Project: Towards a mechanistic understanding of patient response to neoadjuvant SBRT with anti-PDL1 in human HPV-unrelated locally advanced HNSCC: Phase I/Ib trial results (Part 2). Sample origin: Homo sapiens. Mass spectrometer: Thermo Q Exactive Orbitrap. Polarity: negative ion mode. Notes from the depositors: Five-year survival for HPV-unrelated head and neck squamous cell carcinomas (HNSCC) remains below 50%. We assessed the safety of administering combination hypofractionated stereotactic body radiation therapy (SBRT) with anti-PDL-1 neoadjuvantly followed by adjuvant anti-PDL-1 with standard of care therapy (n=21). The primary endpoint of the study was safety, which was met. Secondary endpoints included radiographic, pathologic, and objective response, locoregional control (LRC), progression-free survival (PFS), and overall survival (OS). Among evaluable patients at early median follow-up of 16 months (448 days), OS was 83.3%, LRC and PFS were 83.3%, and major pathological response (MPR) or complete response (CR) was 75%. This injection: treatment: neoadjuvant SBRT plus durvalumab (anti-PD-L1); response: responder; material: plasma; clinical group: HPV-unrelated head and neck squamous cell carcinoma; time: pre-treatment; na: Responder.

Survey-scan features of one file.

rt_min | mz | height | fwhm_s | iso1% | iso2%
1.80 | 300.044 | 7.3e4 | 2 | - | -
1.80 | 287.087 | 5.9e4 | 4 | - | -
1.80 | 353.032 | 4.4e4 | 4 | - | -
1.80 | 193.926 | 4.3e4 | 21 | - | -
1.80 | 241.081 | 4.1e4 | 3 | - | -
1.80 | 99.924 | 3.8e4 | 8 | - | -
1.80 | 377.022 | 3.1e4 | 4 | - | -
1.80 | 203.990 | 3.0e4 | 2 | - | -
1.80 | 234.976 | 3.0e4 | 3 | - | -
1.80 | 163.839 | 2.6e4 | 2 | - | -
1.80 | 193.086 | 2.6e4 | 4 | - | -
1.80 | 203.092 | 2.5e4 | 8 | - | -
1.80 | 183.066 | 2.5e4 | 5 | - | -
1.80 | 225.113 | 2.4e4 | 5 | - | -
1.80 | 190.928 | 2.4e4 | 2 | - | -
1.80 | 256.155 | 2.3e4 | 4 | - | -
1.80 | 207.942 | 2.1e4 | 4 | - | -
1.80 | 130.982 | 2.1e4 | 4 | - | -
1.80 | 156.066 | 1.9e4 | 4 | - | -
1.80 | 104.952 | 1.8e4 | 6 | - | -
1.80 | 113.988 | 1.7e4 | 6 | - | -
1.80 | 218.959 | 1.7e4 | 3 | - | -
1.80 | 383.157 | 1.7e4 | 2 | - | -
1.80 | 136.039 | 1.6e4 | 4 | - | -
1.80 | 112.039 | 1.5e4 | 7 | - | -
1.80 | 72.992 | 1.5e4 | 2 | - | -
1.80 | 341.002 | 1.4e4 | 3 | - | -
1.80 | 318.929 | 1.3e4 | 2 | - | -
1.80 | 102.955 | 4.8e4 | 7 | - | -
1.80 | 140.985 | 2.8e4 | 9 | - | -
1.80 | 149.936 | 2.7e4 | 3 | - | -
1.80 | 256.959 | 2.1e4 | 3 | - | -
1.80 | 315.145 | 2.1e4 | 2 | - | -
1.80 | 342.000 | 1.5e4 | 3 | - | -
1.81 | 245.103 | 1.3e5 | 2 | - | -
1.81 | 371.189 | 4.8e4 | 2 | - | -
1.81 | 93.000 | 2.6e4 | 6 | - | -
1.81 | 297.134 | 2.1e4 | 2 | - | -
1.81 | 128.958 | 1.3e4 | 5 | - | -
1.81 | 127.014 | 1.2e4 | 7 | - | -
1.82 | 621.327 | 1.3e5 | 2 | 36 | -
1.82 | 443.123 | 7.2e4 | 3 | - | -
1.82 | 310.160 | 6.9e4 | 2 | - | -
1.82 | 581.245 | 3.4e4 | 2 | - | -
1.82 | 459.096 | 2.3e4 | 2 | - | -
1.82 | 201.025 | 2.2e4 | 4 | - | -
1.82 | 151.050 | 1.7e4 | 7 | - | -
1.82 | 236.979 | 1.7e4 | 2 | - | -
1.82 | 146.024 | 1.2e5 | 5 | - | -
1.82 | 221.067 | 1.1e5 | 6 | - | -
1.82 | 136.890 | 1.1e5 | 8 | - | -
1.82 | 498.289 | 7.5e4 | 2 | - | -
1.82 | 301.095 | 6.7e4 | 6 | - | -
1.82 | 135.044 | 6.4e4 | 4 | - | -
1.82 | 399.919 | 5.9e4 | 2 | - | -
1.82 | 153.867 | 5.9e4 | 3 | - | -
1.82 | 183.138 | 5.6e4 | 2 | - | -
1.82 | 371.045 | 5.4e4 | 1 | - | -
1.82 | 303.145 | 5.4e4 | 2 | - | -
1.82 | 401.916 | 5.2e4 | 2 | - | -
1.82 | 317.160 | 5.1e4 | 2 | - | -
1.82 | 307.140 | 4.8e4 | 2 | - | -
1.82 | 321.155 | 4.7e4 | 2 | - | -
1.82 | 73.028 | 4.5e4 | 8 | - | -
1.82 | 395.147 | 3.9e4 | 2 | - | -
1.82 | 135.893 | 3.6e4 | 9 | - | -
1.82 | 155.865 | 3.3e4 | 4 | - | -
1.82 | 422.167 | 3.2e4 | 2 | - | -
1.82 | 237.113 | 3.1e4 | 2 | - | -
1.82 | 339.002 | 2.9e4 | 4 | - | -
1.82 | 302.073 | 2.9e4 | 4 | - | -
1.82 | 403.195 | 2.8e4 | 2 | - | -
1.82 | 181.086 | 2.8e4 | 3 | - | -
1.82 | 403.912 | 2.6e4 | 2 | - | -
1.82 | 85.028 | 2.5e4 | 4 | - | -
1.82 | 276.058 | 2.4e4 | 4 | - | -
1.82 | 160.910 | 2.2e4 | 7 | - | -
1.82 | 168.102 | 2.2e4 | 3 | - | -
1.82 | 158.911 | 2.2e4 | 8 | - | -
1.82 | 116.034 | 2.1e4 | 8 | - | -
1.82 | 295.155 | 1.9e4 | 4 | - | -
1.82 | 591.349 | 1.9e4 | 5 | - | -
1.82 | 99.007 | 1.9e4 | 7 | - | -
1.82 | 125.899 | 1.7e4 | 6 | - | -
1.82 | 113.059 | 1.6e4 | 6 | - | -
1.82 | 137.891 | 1.6e4 | 2 | - | -
1.82 | 171.946 | 1.4e4 | 3 | - | -
1.82 | 305.032 | 1.4e4 | 6 | - | -
1.82 | 80.024 | 1.2e4 | 11 | - | -
1.83 | 244.908 | 1.7e5 | 2 | - | -
1.83 | 246.905 | 1.5e5 | 2 | - | -
1.83 | 199.133 | 9.3e4 | 2 | - | -
1.83 | 207.066 | 8.5e4 | 2 | - | -
1.83 | 227.129 | 7.6e4 | 8 | - | -
1.83 | 195.102 | 6.5e4 | 2 | - | -
1.83 | 343.213 | 5.6e4 | 4 | - | -
1.83 | 132.867 | 3.3e4 | 6 | - | -
1.83 | 167.836 | 3.1e4 | 6 | - | -
1.83 | 399.221 | 2.9e4 | 2 | - | -
1.83 | 169.833 | 2.8e4 | 7 | - | -
1.83 | 265.093 | 2.7e4 | 5 | - | -
1.83 | 187.009 | 2.3e4 | 4 | - | -
1.83 | 208.104 | 2.0e4 | 9 | - | -
1.83 | 526.762 | 1.9e4 | 10 | - | -
1.83 | 154.061 | 1.8e4 | 9 | - | -
1.83 | 94.979 | 1.7e4 | 10 | - | -
1.83 | 110.043 | 1.7e4 | 11 | - | -
1.83 | 101.034 | 1.5e4 | 7 | - | -
1.83 | 347.046 | 1.3e4 | 5 | - | -
1.83 | 223.125 | 9.9e3 | 11 | - | -
1.84 | 151.039 | 4.1e4 | 6 | - | -
1.84 | 253.108 | 3.0e4 | 2 | - | -
1.84 | 249.153 | 2.2e4 | 2 | - | -
1.84 | 155.107 | 1.7e4 | 2 | - | -
1.84 | 187.133 | 1.3e5 | 4 | 9 | -
1.84 | 568.772 | 1.2e5 | 2 | - | -
1.84 | 564.330 | 1.2e5 | 6 | 30 | -
1.84 | 425.158 | 1.2e5 | 2 | - | -
1.84 | 457.169 | 7.3e4 | 2 | - | -
1.84 | 629.266 | 6.1e4 | 2 | - | -
1.84 | 590.346 | 4.4e4 | 6 | - | -
1.84 | 443.141 | 3.3e4 | 7 | - | -
1.84 | 297.065 | 2.6e4 | 5 | - | -
1.84 | 216.131 | 2.1e4 | 3 | - | -
1.84 | 171.831 | 1.7e4 | 6 | - | -
1.84 | 419.151 | 1.3e4 | 9 | - | -
1.84 | 526.315 | 1.2e4 | 4 | - | -
1.84 | 288.182 | 1.1e4 | 5 | - | -
1.85 | 290.197 | 1.3e5 | 2 | - | -
1.85 | 449.167 | 4.7e4 | 2 | - | -
1.85 | 578.346 | 4.0e4 | 7 | 30 | -
1.85 | 272.187 | 3.8e4 | 3 | - | -
1.85 | 319.176 | 3.1e4 | 2 | - | -
1.85 | 285.171 | 2.2e4 | 6 | - | -
1.85 | 118.931 | 1.1e4 | 7 | - | -
1.86 | 289.166 | 1.3e5 | 2 | - | -
1.86 | 277.069 | 6.7e4 | 2 | - | -
1.86 | 530.301 | 5.6e4 | 4 | 26 | -
1.86 | 255.087 | 3.6e4 | 2 | - | -
1.86 | 253.144 | 2.8e4 | 4 | - | -
1.86 | 251.128 | 2.7e4 | 4 | - | -
1.86 | 313.165 | 1.0e4 | 3 | - | -
1.87 | 123.901 | 3.7e4 | 8 | - | -
1.87 | 213.149 | 3.6e4 | 5 | - | -
1.87 | 608.318 | 2.6e4 | 4 | - | -
1.87 | 182.988 | 2.1e4 | 4 | - | -
1.87 | 165.077 | 2.1e4 | 15 | - | -
1.87 | 301.166 | 1.7e4 | 5 | - | -
1.87 | 134.864 | 1.5e4 | 6 | - | -
1.87 | 378.241 | 1.5e4 | 9 | - | -
1.87 | 134.024 | 1.1e4 | 2 | - | -
1.87 | 177.055 | 8.8e3 | 3 | - | -
1.87 | 508.339 | 7.7e3 | 4 | - | -
1.87 | 582.378 | 1.5e5 | 8 | 27 | 8
1.87 | 517.229 | 1.2e5 | 2 | - | -
1.87 | 165.040 | 1.1e5 | 2 | - | -
1.87 | 259.155 | 1.0e5 | 2 | - | -
1.87 | 283.104 | 9.9e4 | 7 | - | -
1.87 | 237.098 | 9.1e4 | 8 | - | -
1.87 | 583.256 | 8.9e4 | 2 | - | -
1.87 | 373.187 | 4.5e4 | 2 | - | -
1.87 | 295.086 | 2.7e4 | 8 | - | -
1.87 | 225.062 | 2.3e4 | 2 | - | -
1.87 | 211.133 | 1.7e4 | 10 | - | -
1.87 | 127.112 | 1.5e4 | 2 | - | -
1.87 | 636.349 | 1.4e4 | 6 | - | -
1.87 | 366.165 | 1.4e4 | 13 | - | -
1.87 | 253.093 | 1.3e4 | 7 | - | -
1.87 | 205.107 | 1.3e4 | 4 | - | -
1.87 | 136.862 | 9.3e3 | 2 | - | -
1.87 | 560.330 | 8.5e3 | 5 | - | -
1.88 | 197.118 | 6.5e4 | 3 | - | -
1.88 | 359.066 | 3.9e4 | 9 | - | -
1.88 | 169.122 | 2.6e4 | 2 | - | -
1.88 | 558.333 | 2.5e4 | 8 | - | -
1.88 | 223.028 | 1.8e4 | 3 | - | -
1.88 | 267.109 | 9.3e3 | 9 | - | -
1.89 | 449.254 | 1.9e5 | 1 | 25 | -
1.89 | 107.043 | 9.2e4 | 15 | - | -
1.89 | 310.164 | 9.0e4 | 2 | - | -
1.89 | 254.176 | 6.3e4 | 3 | - | -
1.89 | 161.099 | 6.3e4 | 6 | - | -
1.89 | 227.165 | 3.6e4 | 2 | - | -
1.89 | 146.071 | 3.5e4 | 15 | - | -
1.89 | 222.120 | 3.1e4 | 9 | - | -
1.89 | 297.119 | 2.7e4 | 8 | - | -
1.89 | 225.149 | 2.4e4 | 3 | - | -
1.89 | 163.075 | 2.3e4 | 5 | - | -
1.89 | 745.550 | 2.2e4 | 8 | - | -
1.89 | 299.186 | 2.0e4 | 9 | - | -
1.89 | 248.973 | 2.0e4 | 12 | - | -
1.89 | 343.177 | 1.7e4 | 3 | - | -
1.89 | 398.849 | 1.7e4 | 11 | - | -
1.89 | 132.899 | 1.6e4 | 10 | - | -
1.89 | 389.274 | 1.3e4 | 14 | - | -
1.89 | 245.175 | 1.2e4 | 5 | - | -
1.89 | 114.935 | 1.2e4 | 7 | - | -
1.89 | 121.059 | 1.0e4 | 6 | - | -
1.89 | 92.032 | 1.0e4 | 7 | - | -
1.89 | 335.021 | 1.0e4 | 4 | - | -
